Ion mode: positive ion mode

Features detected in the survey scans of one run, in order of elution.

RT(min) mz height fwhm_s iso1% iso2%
17.07 560.507 2.6e1 4 - -
17.07 422.385 1.4e1 4 - -
17.07 507.470 1.2e1 4 - -
17.08 638.650 4.1e1 7 - -
17.08 419.323 3.4e1 8 - -
17.08 536.509 3.3e1 8 - -
17.08 601.542 3.2e1 7 - -
17.08 561.496 2.6e1 4 - -
17.08 685.650 2.6e1 6 - -
17.08 724.674 2.1e1 4 - -
17.08 170.098 1.3e1 12 - -
17.09 714.670 2.5e1 4 - -
17.09 103.959 2.4e1 21 - -
17.09 683.623 2.3e1 12 - -
17.10 736.543 4.2e1 6 - -
17.10 744.512 4.0e1 5 - -
17.10 690.692 3.9e1 8 66 -
17.10 704.687 3.1e1 3 - -
17.10 573.517 2.5e1 3 - -
17.10 508.484 2.4e1 4 - -
17.11 591.568 4.3e1 7 - -
17.11 551.530 3.5e1 5 - -
17.11 713.652 2.6e1 5 - -
17.11 693.702 2.4e1 4 - -
17.11 583.610 2.1e1 8 - -
17.12 695.497 4.0e1 4 - -
17.12 586.537 2.6e1 7 - -
17.12 492.437 1.4e1 5 - -
17.12 668.631 3.4e1 6 - -
17.12 553.551 3.0e1 8 - -
17.12 655.582 2.6e1 6 - -
17.12 531.398 2.5e1 5 - -
17.12 615.568 2.4e1 3 - -
17.12 689.666 2.4e1 7 - -
17.12 226.955 2.1e1 4 - -
17.12 527.536 2.1e1 5 - -
17.12 393.306 1.9e1 4 - -
17.12 557.486 1.7e1 4 - -
17.13 623.619 3.6e1 5 - -
17.13 629.585 2.6e1 4 - -
17.14 613.548 2.7e1 6 - -
17.14 700.675 2.6e1 6 - -
17.14 689.650 2.3e1 4 - -
17.14 707.500 1.5e1 4 - -
17.15 682.656 3.8e1 5 - -
17.15 684.211 3.3e1 5 - -
17.16 684.200 3.4e1 5 - -
17.16 537.515 3.1e1 9 - -
17.16 584.615 2.2e1 4 - -
17.16 217.109 2.0e1 7 - -
17.16 712.240 1.9e1 4 - -
17.16 301.147 1.3e1 5 - -
17.17 577.541 4.2e1 9 - -
17.17 678.683 3.8e1 5 - -
17.17 558.506 3.3e1 7 - -
17.17 572.522 3.0e1 7 - -
17.17 699.658 2.2e1 4 - -
17.17 519.447 2.1e1 5 - -
17.17 326.876 1.1e1 4 - -
17.17 602.554 4.3e1 6 - -
17.17 706.693 3.7e1 8 - -
17.17 534.496 3.3e1 5 - -
17.17 685.634 2.4e1 5 - -
17.17 355.287 2.1e1 3 - -
17.17 136.029 1.4e1 5 - -
17.18 671.625 2.9e1 6 - -
17.18 716.704 2.8e1 7 - -
17.18 570.586 2.6e1 5 - -
17.19 548.514 3.9e1 20 - -
17.19 551.520 3.7e1 9 - -
17.19 615.556 3.5e1 5 - -
17.19 265.966 2.9e1 6 - -
17.19 547.486 2.8e1 3 - -
17.19 728.686 2.4e1 7 - -
17.19 637.524 1.5e1 4 - -
17.19 715.698 1.5e1 3 - -
17.20 672.627 4.3e1 4 - -
17.20 637.639 3.7e1 7 - -
17.20 659.617 3.6e1 5 - -
17.20 419.329 3.0e1 3 - -
17.20 683.652 2.9e1 4 - -
17.20 720.718 2.8e1 7 - -
17.20 670.617 2.4e1 4 - -
17.21 682.639 3.8e1 4 - -
17.21 614.543 3.6e1 4 - -
17.21 539.545 2.7e1 10 - -
17.21 171.149 1.2e1 5 - -
17.22 579.563 4.3e1 6 - -
17.22 651.654 3.5e1 3 - -
17.22 700.658 3.1e1 5 - -
17.22 733.717 2.0e1 4 - -
17.22 715.212 1.3e1 4 - -
17.22 470.470 1.0e1 3 - -
17.23 526.527 4.2e1 7 - -
17.23 643.581 3.7e1 4 - -
17.23 586.529 3.3e1 8 - -
17.23 657.611 3.0e1 6 - -
17.23 523.496 2.9e1 11 - -
17.23 585.518 2.4e1 5 - -
17.23 575.410 2.0e1 6 - -
17.23 236.993 1.1e1 5 - -
17.23 385.298 1.0e1 4 - -
17.23 623.628 4.1e1 6 - -
17.23 641.574 2.6e1 15 - -
17.23 400.323 1.6e1 4 - -
17.23 149.029 1.0e1 4 - -
17.24 658.619 4.3e1 9 - -
17.24 548.523 3.8e1 4 - -
17.24 603.556 3.7e1 4 - -
17.24 520.487 2.7e1 7 - -
17.24 714.681 2.7e1 5 - -
17.24 508.478 2.6e1 9 - -
17.24 521.490 2.4e1 5 - -
17.24 102.092 2.4e1 6 - -
17.24 492.446 1.8e1 4 - -
17.24 509.486 1.8e1 8 - -
17.24 511.501 1.6e1 6 - -
17.24 529.440 1.2e1 7 - -
17.24 753.753 1.0e1 4 - -
17.25 443.341 3.6e1 10 - -
17.25 525.513 3.1e1 10 - -
17.25 484.481 2.4e1 8 - -
17.25 542.564 2.0e1 5 - -
17.25 729.704 1.6e1 6 - -
17.25 786.752 1.6e1 5 - -
17.26 630.585 4.3e1 3 - -
17.26 574.526 3.8e1 6 - -
17.26 565.540 3.4e1 11 - -
17.26 399.315 3.4e1 6 - -
17.26 643.593 3.0e1 3 - -
17.26 561.515 2.9e1 5 - -
17.26 532.498 2.8e1 4 - -
17.26 695.667 2.8e1 5 - -
17.26 498.499 1.9e1 3 - -
17.26 304.986 1.7e1 7 - -
17.26 124.088 1.3e1 8 - -
17.26 468.442 1.2e1 7 - -
17.27 661.632 4.2e1 5 - -
17.27 659.611 3.8e1 6 - -
17.27 537.511 3.2e1 3 - -
17.27 612.540 2.8e1 6 - -
17.27 129.994 1.8e1 10 - -
17.27 514.525 1.5e1 4 - -
17.28 668.640 3.4e1 4 - -
17.28 526.437 2.9e1 4 - -
17.28 535.509 2.8e1 6 - -
17.28 555.563 2.2e1 5 - -
17.28 408.365 8.1e0 3 - -
17.28 577.541 4.3e1 4 - -
17.28 670.622 3.7e1 5 - -
17.28 692.710 3.6e1 5 - -
17.28 714.664 2.7e1 3 - -
17.28 355.290 2.0e1 4 - -
17.28 441.304 1.8e1 4 - -
17.28 463.387 9.1e0 3 - -
17.29 647.614 4.4e1 7 - -
17.29 617.575 3.8e1 5 - -
17.29 413.275 3.3e1 5 - -
17.29 655.597 2.0e1 5 - -
17.31 581.580 3.9e1 4 - -
17.31 217.108 2.5e1 4 - -
17.31 520.478 2.4e1 5 - -
17.31 683.618 2.4e1 3 - -
17.31 703.701 2.2e1 8 - -
17.31 359.233 1.0e1 4 - -
17.31 111.022 8.1e0 4 - -
17.32 553.558 3.4e1 6 - -
17.32 629.567 3.1e1 3 - -
17.32 549.511 2.8e1 5 - -
17.32 547.497 2.6e1 12 - -
17.32 105.958 1.0e1 11 - -
17.32 476.424 9.1e0 5 - -
17.33 563.537 3.6e1 7 - -
17.33 537.516 3.2e1 5 - -
17.33 707.739 1.6e1 5 - -
17.34 691.672 3.4e1 8 - -
17.34 526.535 3.0e1 9 - -
17.34 158.968 2.6e1 7 - -
17.34 587.530 2.0e1 4 - -
17.34 129.991 2.0e1 10 - -
17.34 690.674 4.3e1 3 - -
17.34 581.570 3.5e1 4 - -
17.34 601.540 3.4e1 8 - -
17.34 656.589 3.4e1 3 - -
17.34 730.713 2.7e1 6 - -
17.34 523.495 2.4e1 6 - -
17.34 493.460 2.0e1 4 - -
17.34 365.891 1.3e1 7 - -
17.34 619.456 1.0e1 3 - -
17.34 504.450 1.0e1 3 - -
17.35 692.675 3.6e1 3 - -
17.35 551.519 2.9e1 5 - -
17.35 257.136 7.9e0 4 - -
17.36 628.575 3.3e1 5 - -
17.36 643.596 3.2e1 4 - -
17.36 669.603 3.0e1 4 - -
17.36 537.526 2.8e1 4 - -
17.36 185.119 7.1e0 4 - -
17.37 602.564 4.1e1 11 - -
17.37 561.515 2.3e1 3 - -
